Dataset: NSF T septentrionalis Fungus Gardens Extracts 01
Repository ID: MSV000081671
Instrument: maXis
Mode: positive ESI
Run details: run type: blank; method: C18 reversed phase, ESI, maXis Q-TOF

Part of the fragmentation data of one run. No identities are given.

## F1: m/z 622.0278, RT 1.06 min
MINOR (up to 5%) | 411.4718
MODERATE (5 to 25%) | 540.0016,558.0267,477.9896,242.8717,338.9227,520.9256,434.8656,474.0752,554.1180,389.0194,532.8265,413.0729
MAJOR (over 25%) | 622.0338

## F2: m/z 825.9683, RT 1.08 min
MODERATE (5 to 25%) | 692.9244,605.8767,532.7908,822.0218,479.9176,386.7099,381.9868,686.5580,693.0906,516.7169,443.8645,589.1773,408.9507
MAJOR (over 25%) | 825.9636

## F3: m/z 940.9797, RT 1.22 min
MAJOR (over 25%) | 451.4928,902.0080,540.8259,674.6538,404.4973,697.0773,751.7870,305.2199,424.4715,710.5829,671.7825,433.4897,387.0060,614.6786

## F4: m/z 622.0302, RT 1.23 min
MODERATE (5 to 25%) | 245.0334,405.0362,431.8028,478.7484,449.3632,476.0330,406.8058,413.2658,540.0302,328.7635,475.1401,359.1866,412.0024
MAJOR (over 25%) | 622.0247

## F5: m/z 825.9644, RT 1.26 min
MODERATE (5 to 25%) | 823.0190,713.9130,590.9255,357.8977,627.9086,783.2792,688.8821,650.7024,500.7334,556.9781,634.6451,276.0660
MAJOR (over 25%) | 825.9724,822.0254

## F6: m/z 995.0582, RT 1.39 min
MODERATE (5 to 25%) | 434.3834,923.0066,805.0323,554.8848,636.2595,513.0363,730.6868,925.0171,644.7235,551.8557,676.7534,519.5039,636.7629
MAJOR (over 25%) | 922.0131

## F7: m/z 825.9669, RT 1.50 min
MODERATE (5 to 25%) | 388.4080,472.7386,824.0117,232.9954,726.8198,823.0140,631.8577,454.8214,481.6998,640.7387,640.8297,496.7445,405.9292
MAJOR (over 25%) | 825.9615

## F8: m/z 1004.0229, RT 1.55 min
MODERATE (5 to 25%) | 945.0113,540.4914,604.7599,375.3704,543.5019,454.9728,944.0649,806.7563,849.6854,647.2558,922.0043,675.5153,664.7464
MAJOR (over 25%) | 943.9938

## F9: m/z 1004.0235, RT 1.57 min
MODERATE (5 to 25%) | 401.0419,477.0106,275.1111,646.6640,922.0007,769.9324,746.9147,496.8448,643.7170,759.9888,606.9889,841.7201
MAJOR (over 25%) | 943.9897,944.9972

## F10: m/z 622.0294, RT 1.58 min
MODERATE (5 to 25%) | 477.9857,353.0068,382.3833,518.7034,474.8977,356.9339,250.0057,418.9151,439.9394,558.0157,290.9230,541.0034,370.0446
MAJOR (over 25%) | 622.0253

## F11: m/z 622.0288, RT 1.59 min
MODERATE (5 to 25%) | 475.9935,477.9157,520.9821,541.1359,477.9743,422.6939,538.7672,352.8118,456.0045,349.0609,291.9991,501.1156
MAJOR (over 25%) | 622.0319,539.9995

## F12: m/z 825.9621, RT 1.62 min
MODERATE (5 to 25%) | 751.8112,821.9971,578.8484,376.2452,277.0193,651.2776,564.9066,685.8503,632.6306,664.8123,712.3698,694.0048,694.9525
MAJOR (over 25%) | 825.9686

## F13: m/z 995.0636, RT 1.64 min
MODERATE (5 to 25%) | 922.6260,923.0356,879.3262,706.2377,922.9936,924.0390,802.7835,511.8654,744.8336,443.8963,388.8711,801.8268,805.3472
MAJOR (over 25%) | 922.0152

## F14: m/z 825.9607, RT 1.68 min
MAJOR (over 25%) | 423.3739,824.0226,621.3080,283.0301,686.1689,681.1469,684.7976,525.9486,649.6265,556.5787,547.8398,628.9012,641.0913,462.9084

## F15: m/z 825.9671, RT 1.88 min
MODERATE (5 to 25%) | 459.0915,546.5858,822.0176,822.9981,634.8726,705.1473,378.9208,531.8941,540.9337,607.9869,627.9053,716.7678,344.8686
MAJOR (over 25%) | 825.9675

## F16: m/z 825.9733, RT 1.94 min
MODERATE (5 to 25%) | 526.6849,706.7141,693.9666,822.1554,612.3270,401.8127,514.8228,572.0132,428.9581,822.0192,559.0120,689.9908,721.6025
MAJOR (over 25%) | 825.9695

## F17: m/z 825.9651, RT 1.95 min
MODERATE (5 to 25%) | 822.0211,618.6826,397.9218,694.9724,685.0018,500.0164,745.8607,536.9453,596.7970,631.6011,417.9875,560.9166,582.9435
MAJOR (over 25%) | 825.9690

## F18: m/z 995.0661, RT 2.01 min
MODERATE (5 to 25%) | 440.9721,421.9424,362.2517,451.4927,922.1858,993.2847,374.9408,790.0963,728.1746,501.1447,598.7026,884.5602
MAJOR (over 25%) | 922.0112,923.0083

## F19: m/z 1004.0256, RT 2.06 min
MINOR (up to 5%) | 843.8124,825.1115,874.8312,574.7642,604.8489,782.7683
MODERATE (5 to 25%) | 944.9915,946.0198,440.7465,766.7323,413.2540,662.2336,677.9548
MAJOR (over 25%) | 943.9962

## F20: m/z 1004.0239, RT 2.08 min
MODERATE (5 to 25%) | 511.0084,658.6036,922.0268,944.9938,720.6753,592.7916,460.9435,868.0052,313.9529,945.0402,944.1037,903.0036,819.1406
MAJOR (over 25%) | 943.9993

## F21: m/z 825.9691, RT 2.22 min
MODERATE (5 to 25%) | 822.0225,557.3082,560.7928,629.9467,693.3479,247.9282,403.9407,523.8730,556.7537,271.0866,702.9285,263.9026,576.9071
MAJOR (over 25%) | 825.9627

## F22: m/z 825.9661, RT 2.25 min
MODERATE (5 to 25%) | 822.0120,537.9241,338.0998,695.6293,706.7474,405.7953,548.9357,746.6942,544.8359,548.5574,666.7228,765.1429,695.9994
MAJOR (over 25%) | 825.9637

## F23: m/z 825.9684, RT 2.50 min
MODERATE (5 to 25%) | 473.0381,696.8601,299.1503,406.8091,761.0322,714.6992,707.9054,459.9752,233.1598,748.9780,689.9799,571.8683,469.1454
MAJOR (over 25%) | 825.9700

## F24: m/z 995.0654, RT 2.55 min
MODERATE (5 to 25%) | 480.5002,923.0302,747.8104,355.0664,621.9558,730.9115,922.1464,714.6324,924.0323,824.0834,356.8029,738.6414,941.0542
MAJOR (over 25%) | 922.0132

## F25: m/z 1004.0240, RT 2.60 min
MODERATE (5 to 25%) | 944.9985,465.0183,658.6640,744.5686,504.7713,987.2165,639.9185,437.4360,877.9736,946.0493,449.8543,792.8242,307.0970
MAJOR (over 25%) | 943.9939

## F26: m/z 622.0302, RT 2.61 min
MODERATE (5 to 25%) | 477.9904,450.9541,539.9999,577.8709,382.8272,415.1093,405.0497,476.0017,456.9923,368.0170,416.4459,413.0043,464.9883
MAJOR (over 25%) | 622.0245

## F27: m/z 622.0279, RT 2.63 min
MODERATE (5 to 25%) | 540.0308,539.9936,610.8091,289.9525,440.9925,442.7259,393.9667,249.1104,344.7983,506.8774,346.9849,586.9072,558.0062
MAJOR (over 25%) | 622.0269

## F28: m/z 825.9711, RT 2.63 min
MODERATE (5 to 25%) | 822.0117,279.0257,249.1545,366.9036,548.7374,726.9898,572.7268,585.9462,715.4767,325.1094,594.8798,644.8851,823.0079
MAJOR (over 25%) | 825.9760

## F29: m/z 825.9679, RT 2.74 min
MODERATE (5 to 25%) | 694.9916,358.9109,584.7614,325.3785,665.7054,518.7563,681.9694,502.7582,455.9429,681.7791,249.1060,584.8643,579.9580
MAJOR (over 25%) | 825.9698

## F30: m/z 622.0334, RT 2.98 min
MODERATE (5 to 25%) | 377.9567,477.9927,540.7817,370.9937,329.9540,464.9032,458.3717,446.7976,332.8905,492.4564,398.9092,307.9547,308.8392
MAJOR (over 25%) | 622.0269

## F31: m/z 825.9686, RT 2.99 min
MODERATE (5 to 25%) | 822.0211,524.8815,498.7758,486.7974,525.9058,620.8362,661.8702,356.7102,509.9526,531.9363,564.7786,576.8241,709.9341
MAJOR (over 25%) | 825.9725

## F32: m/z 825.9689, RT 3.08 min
MODERATE (5 to 25%) | 359.0231,586.0677,516.7402,615.9412,578.8725,378.8528,499.3831,301.9290,322.9095,465.7882,626.7768,285.2173,525.9289
MAJOR (over 25%) | 825.9592

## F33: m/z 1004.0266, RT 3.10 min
MODERATE (5 to 25%) | 302.9893,425.9856,725.0687,757.1826,712.7646,600.9372,433.8834,380.8397,477.5763,674.7516,905.0024
MAJOR (over 25%) | 943.9949,520.5089,944.9903

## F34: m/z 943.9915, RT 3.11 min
MINOR (up to 5%) | 902.0105,659.8790,670.7581,669.7206,576.7817,584.9161,357.1834
MODERATE (5 to 25%) | 395.4874,422.9473,688.8538,923.0345,489.9903,699.3298
MAJOR (over 25%) | 943.9962

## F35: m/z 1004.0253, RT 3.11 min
MINOR (up to 5%) | 922.0147,914.4545,800.0143,528.6980,679.6746,742.5959
MODERATE (5 to 25%) | 944.9950,529.4521,854.5784,818.8351,746.8362,459.7519,974.6658
MAJOR (over 25%) | 943.9904

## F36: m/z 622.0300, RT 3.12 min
MODERATE (5 to 25%) | 553.2726,406.9687,520.1063,418.8147,290.9350,477.9787,489.1926,310.9006,362.1223,395.4800,391.0159,377.1544,437.8451
MAJOR (over 25%) | 622.0300

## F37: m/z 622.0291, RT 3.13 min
MODERATE (5 to 25%) | 477.9898,368.0068,320.8440,292.8814,558.0179,541.0233,402.8680,308.7886,390.7634,566.0073,525.8574,256.9693,378.9029
MAJOR (over 25%) | 622.0327

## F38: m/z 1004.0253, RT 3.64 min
MODERATE (5 to 25%) | 944.9978,510.5023,439.3065,668.7694,488.8267,657.9076,821.7954,350.3833,370.9103,833.7927,921.9872,810.6132,556.6777
MAJOR (over 25%) | 943.9875

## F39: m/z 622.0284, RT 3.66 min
MODERATE (5 to 25%) | 415.9709,540.0038,298.0152,296.1950,333.9545,331.8972,315.0269,415.0231,400.9566,380.9940,269.1342,354.9583,482.2212
MAJOR (over 25%) | 622.0230

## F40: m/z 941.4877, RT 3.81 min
MAJOR (over 25%) | 654.1132,442.4921,331.9112,238.1405,576.9979,583.8961,297.1284,896.9695,448.9532,680.8290,756.0761,696.9909,903.0152,802.7413

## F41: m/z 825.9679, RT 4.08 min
MODERATE (5 to 25%) | 586.8008,688.8772,642.8018,360.9056,730.8979,736.6633,391.8513,217.0730,410.9163,601.9722,420.8204,362.0213
MAJOR (over 25%) | 825.9700,611.5260

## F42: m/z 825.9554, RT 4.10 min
MAJOR (over 25%) | 496.9736,392.8882,514.4959,521.0685,553.8809,623.8948,456.1948,460.9229,425.9136,256.9420,477.9277,646.8198,519.1998,539.9175

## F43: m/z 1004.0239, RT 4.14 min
MODERATE (5 to 25%) | 944.9930,944.0927,726.9116,637.8293,978.6572,922.0121,741.8839,403.2106,552.9241,759.9421,506.6160,596.7814,760.8601
MAJOR (over 25%) | 943.9900

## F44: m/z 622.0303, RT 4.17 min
MODERATE (5 to 25%) | 378.9769,257.1222,271.1555,539.9875,542.9966,394.4093,441.0219,455.9970,447.9896,529.8319,546.0170,384.9729,490.0031
MAJOR (over 25%) | 622.0314

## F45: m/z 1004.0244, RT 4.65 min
MODERATE (5 to 25%) | 749.7417,676.7610,696.9514,539.9941,945.0985,734.9760,698.2329,602.8394,518.0820,392.9336,999.9005,829.0359,931.8483
MAJOR (over 25%) | 943.9929

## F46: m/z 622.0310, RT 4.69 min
MODERATE (5 to 25%) | 286.0899,349.0266,261.0109,210.9218,541.1724,460.9771,578.8330,317.0378,330.8718,290.9289,619.9709,465.2102,547.0392
MAJOR (over 25%) | 622.0276

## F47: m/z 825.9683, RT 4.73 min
MODERATE (5 to 25%) | 600.1398,822.0054,676.9298,614.8901,515.2520,403.0325,726.7943,487.0344,414.9728,618.8609,425.9276,440.9352,644.2872
MAJOR (over 25%) | 825.9634

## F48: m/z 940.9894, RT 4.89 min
MAJOR (over 25%) | 654.1648,608.7479,464.9237,678.0872,819.8522,442.9945,608.6613,622.8544,392.9262,627.9599,395.4793,815.9957,691.0613,442.4688

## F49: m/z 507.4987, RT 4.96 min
MODERATE (5 to 25%) | 433.4989,474.9514,378.8430,403.4878,498.9986,365.0905,442.4910,407.0046,411.4952,287.9823,302.1472,448.1580,470.0684
MAJOR (over 25%) | 505.3370

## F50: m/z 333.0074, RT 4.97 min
MODERATE (5 to 25%) | 280.9994,317.0566,245.1456,298.0306,279.0248,242.9376,237.0315,317.0206,301.0206,319.0438,316.0339,280.0214
MAJOR (over 25%) | 315.0453,297.0297

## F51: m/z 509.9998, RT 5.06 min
MAJOR (over 25%) | 451.4956,433.4870,309.0650,368.9622,175.9845,320.9576,448.9266,339.9775,395.8546,508.3251,214.0842,424.4748,395.4797,261.1027

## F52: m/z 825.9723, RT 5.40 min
MODERATE (5 to 25%) | 301.8857,498.9760,314.9121,732.8141,342.8311,714.8477,471.1013,464.8828,664.6102,352.9916,522.9104,644.7432,752.3933
MAJOR (over 25%) | 825.9624

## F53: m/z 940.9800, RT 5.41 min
MAJOR (over 25%) | 210.8466,423.9678,392.2537,762.2998,604.5518,823.3394,805.2009,542.0257,901.9089,507.4870,356.9739,901.9959,540.8517,486.9940

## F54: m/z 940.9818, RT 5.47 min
MAJOR (over 25%) | 324.1816,374.8836,630.6114,451.4883,496.8358,794.7697,516.9806,685.0302,662.9536,559.1960,787.3635,755.0558,922.0663,316.1882

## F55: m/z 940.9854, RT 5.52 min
MAJOR (over 25%) | 480.4727,900.2881,611.1154,735.0060,900.9321,526.7053,732.9385,428.3321,424.9589,612.0674,560.8187,386.8333,608.7618,371.0161

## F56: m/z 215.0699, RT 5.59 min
MAJOR (over 25%) | 212.1058,184.1127

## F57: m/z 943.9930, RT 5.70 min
MODERATE (5 to 25%) | 507.4895,645.8251,919.0261,428.8569,750.9984,640.9404,786.6185,610.0245,684.9866,540.8336,501.2610,856.9230,316.8686
MAJOR (over 25%) | 943.9911

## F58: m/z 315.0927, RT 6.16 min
MINOR (up to 5%) | 224.0658
MODERATE (5 to 25%) | 223.0624,299.0616,227.0236,207.0337,226.0435,209.0105,281.0537,228.0190,300.0657,265.0200,283.0255,267.0019
MAJOR (over 25%) | 225.0433

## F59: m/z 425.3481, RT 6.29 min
MODERATE (5 to 25%) | 367.3064,365.3144,366.2993,322.3088,368.3100,263.9588,321.8741,348.0560,271.8898,338.8367,347.3167
MAJOR (over 25%) | 425.3450,408.3193,175.1194

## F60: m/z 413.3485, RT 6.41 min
MODERATE (5 to 25%) | 355.3009,256.2628,175.1184,319.7985,321.2113,266.8367,353.3213,357.8789,356.2970,310.2562,275.0898
MAJOR (over 25%) | 413.3457,354.3025,396.3184

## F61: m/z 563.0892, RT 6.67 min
MODERATE (5 to 25%) | 336.2464,406.9344,313.2066,310.2883,309.0543,310.9673,227.0204,403.9742,445.9925,490.6536,320.2134,330.9801,273.0197
MAJOR (over 25%) | 563.0889

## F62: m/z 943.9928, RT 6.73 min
MODERATE (5 to 25%) | 905.0879,654.1993,471.0270,796.3905,505.3225,526.9370,480.4883,676.8523,933.0264,422.0974,574.2975,908.9656,557.1249
MAJOR (over 25%) | 943.9955

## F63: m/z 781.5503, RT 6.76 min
MODERATE (5 to 25%) | 184.1117,215.1337,565.9670,595.0463,755.1674,500.4664,553.0036,738.9988,311.2545,551.4924,628.6796,484.8843,575.5845
MAJOR (over 25%) | 184.0737

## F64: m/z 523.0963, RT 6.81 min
MODERATE (5 to 25%) | 459.9766,248.8020,219.1739,368.3661,332.8479,330.9555
MAJOR (over 25%) | 419.0011,225.0480,420.9938,359.0287,400.9806,299.0560,227.0379,420.0018

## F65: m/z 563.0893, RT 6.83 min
MODERATE (5 to 25%) | 233.0448,359.0359,545.2883,269.0012,374.4520,479.8039,549.5406,391.9075,263.9245,248.0120,285.0088,523.8242,228.0491
MAJOR (over 25%) | 563.0867

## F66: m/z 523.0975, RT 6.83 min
MODERATE (5 to 25%) | 192.0717,300.0659,415.0347,384.9440,228.9920,227.0430,416.0468,285.0060
MAJOR (over 25%) | 418.9934,400.9832,419.9922,401.9854,225.0461,359.0220

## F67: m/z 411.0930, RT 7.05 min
MODERATE (5 to 25%) | 229.0182,303.0544,302.0573,224.0642,230.0214,225.0608,228.0401,225.0374,210.0137,283.0558,229.0492
MAJOR (over 25%) | 411.0937,227.0436,301.0626

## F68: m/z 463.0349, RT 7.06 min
MODERATE (5 to 25%) | 205.0035,429.0387,316.0436,206.0016,338.8834,298.1996
MAJOR (over 25%) | 315.0430,445.0722,297.0323,427.0550,241.0233,279.0163,446.0771,298.0338

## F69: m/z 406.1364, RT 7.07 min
MINOR (up to 5%) | 209.0104,229.0139,284.0348
MODERATE (5 to 25%) | 207.0324,227.0239,226.0429,281.0516,300.0628,224.0648,301.0610,285.0102
MAJOR (over 25%) | 225.0426,223.0632,299.0607

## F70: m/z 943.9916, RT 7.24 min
MODERATE (5 to 25%) | 216.0639,564.2177,544.7211,398.0786,889.3522,612.3737,764.8379,646.6347,748.2318,608.8392,750.2056,861.9907,366.0159
MAJOR (over 25%) | 943.9902

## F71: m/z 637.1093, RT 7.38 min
MINOR (up to 5%) | 491.0436,373.0944,319.2030,361.0204,418.0360,468.2171,635.1293,173.0134,357.0674,328.8813,415.0465
MODERATE (5 to 25%) | 360.0221,223.0724
MAJOR (over 25%) | 637.1083

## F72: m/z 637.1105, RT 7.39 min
MODERATE (5 to 25%) | 225.0664,505.0724,361.0305,290.8453,475.3892,487.1866,510.0844,619.1176,463.1239,457.6729,334.8925,433.0630,499.0769
MAJOR (over 25%) | 637.1060

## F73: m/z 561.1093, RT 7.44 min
MINOR (up to 5%) | 505.0121,300.0640,435.8195,336.9072
MODERATE (5 to 25%) | 223.0580,301.0615,299.0590,274.9335,219.0527,254.0515,225.0522,330.3208,353.1996
MAJOR (over 25%) | 561.1121

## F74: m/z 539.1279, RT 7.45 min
MODERATE (5 to 25%) | 281.0466,356.0661,267.0119,226.0382,286.9998,227.0266,425.2141,356.1003,224.0566
MAJOR (over 25%) | 299.0606,355.0705,225.0430,285.0094,223.0621

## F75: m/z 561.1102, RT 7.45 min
MINOR (up to 5%) | 300.0696,290.9316,325.1567,378.7377,299.0569
MODERATE (5 to 25%) | 282.0474,247.0265,415.1307,355.0735,207.0326,285.0067,250.0180,281.0484
MAJOR (over 25%) | 561.1105

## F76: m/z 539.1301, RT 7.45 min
MODERATE (5 to 25%) | 300.0635,226.0440,301.0763,268.9951,306.0179,227.0428,313.2190,299.8647
MAJOR (over 25%) | 299.0623,225.0434,281.0474,223.0656,355.0660,285.0124

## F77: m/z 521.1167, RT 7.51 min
MODERATE (5 to 25%) | 326.9599,227.0192,418.9942,336.9507,226.0414,223.0560,359.0255,327.9620,297.0292,208.0401,283.0345
MAJOR (over 25%) | 299.0618,225.0441,281.0482

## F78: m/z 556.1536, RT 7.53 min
MODERATE (5 to 25%) | 223.0604,285.0061,227.0223,281.0512,357.0645,359.0232,192.9866,396.2091,208.0509,341.0154
MAJOR (over 25%) | 355.0694,225.0439,356.0673,299.0588

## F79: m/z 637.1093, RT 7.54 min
MINOR (up to 5%) | 285.0094,359.0275,299.0547,619.0938,360.0381,311.0179,225.0440,358.0568,620.0996,328.0288,227.0428,228.0392
MODERATE (5 to 25%) | 357.0692
MAJOR (over 25%) | 637.1058

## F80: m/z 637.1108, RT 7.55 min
MINOR (up to 5%) | 361.0233,476.9980,437.0432,362.0390,317.0939,365.1346,440.7660,328.7332,359.0804,356.0707,358.0627
MODERATE (5 to 25%) | 287.0076,359.0382
MAJOR (over 25%) | 637.1082

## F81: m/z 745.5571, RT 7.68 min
MODERATE (5 to 25%) | 605.5573,601.5088,661.0263,600.5167,466.0209,743.1891,531.3654,482.8813,380.3611,561.9680,434.2568,393.2773
MAJOR (over 25%) | 603.5391,604.5432

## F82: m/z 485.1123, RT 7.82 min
MODERATE (5 to 25%) | 300.0635,302.0554,223.0639,226.0476,228.0436,281.0541,284.0465,224.0681
MAJOR (over 25%) | 485.1104,301.0578,227.0414,225.0443,299.0632,283.0471

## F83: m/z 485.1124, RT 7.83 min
MODERATE (5 to 25%) | 300.0621,299.0632,302.0622,283.0468,223.0620,285.0312,226.0432,224.0624,207.0298,281.0500
MAJOR (over 25%) | 485.1131,301.0591,227.0396,225.0438

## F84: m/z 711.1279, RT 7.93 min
MODERATE (5 to 25%) | 709.3991,416.0377,530.3169,682.6385,707.5156,418.0362,245.2219,250.8043,184.0744,611.1987,400.7036
MAJOR (over 25%) | 711.1251,708.4091,707.3926

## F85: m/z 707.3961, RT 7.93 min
MODERATE (5 to 25%) | 359.0293,360.0330,415.0345,355.0634,502.3317,184.0727,418.0347,343.0087,591.5383,425.2121,326.0562,417.0357,311.2300
MAJOR (over 25%) | 707.4003

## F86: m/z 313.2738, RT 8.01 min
MODERATE (5 to 25%) | 227.0202,285.0298,300.0602,281.0507,267.9986,248.9884,284.0328,301.0650,228.9968
MAJOR (over 25%) | 283.0299,266.9984,299.0609,225.0419,265.0188

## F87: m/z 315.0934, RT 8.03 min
MODERATE (5 to 25%) | 281.0528,285.0266,300.0656,248.9867,268.0033,284.0319,209.0119,268.9916,226.0451
MAJOR (over 25%) | 283.0297,299.0612,225.0450,267.0004,265.0200

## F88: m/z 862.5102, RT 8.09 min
MODERATE (5 to 25%) | 622.4824,746.4934,600.5074,502.3241,860.5189,603.5309,307.0245,859.5562,460.9618
MAJOR (over 25%) | 804.5495,805.5477,621.4886,745.4814,599.5011

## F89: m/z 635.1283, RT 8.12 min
MINOR (up to 5%) | 341.0518,431.0793,527.0096
MODERATE (5 to 25%) | 301.0665,356.0781,357.0735,223.0623,285.0094,299.0696,359.1310,358.0622,355.0683,225.0611
MAJOR (over 25%) | 635.1327

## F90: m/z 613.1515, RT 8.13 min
MODERATE (5 to 25%) | 373.0742,356.0791,285.0065,341.0168,371.0954,286.0075,357.0698
MAJOR (over 25%) | 355.0692,299.0606,359.0252,223.0624,225.0421,281.0481,226.0394

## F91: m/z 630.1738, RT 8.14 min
MODERATE (5 to 25%) | 301.0597,359.0302,224.0659,300.0654,429.0821,227.0212
MAJOR (over 25%) | 355.0689,299.0609,356.0736,285.0085,357.0665,223.0641,225.0444,281.0524
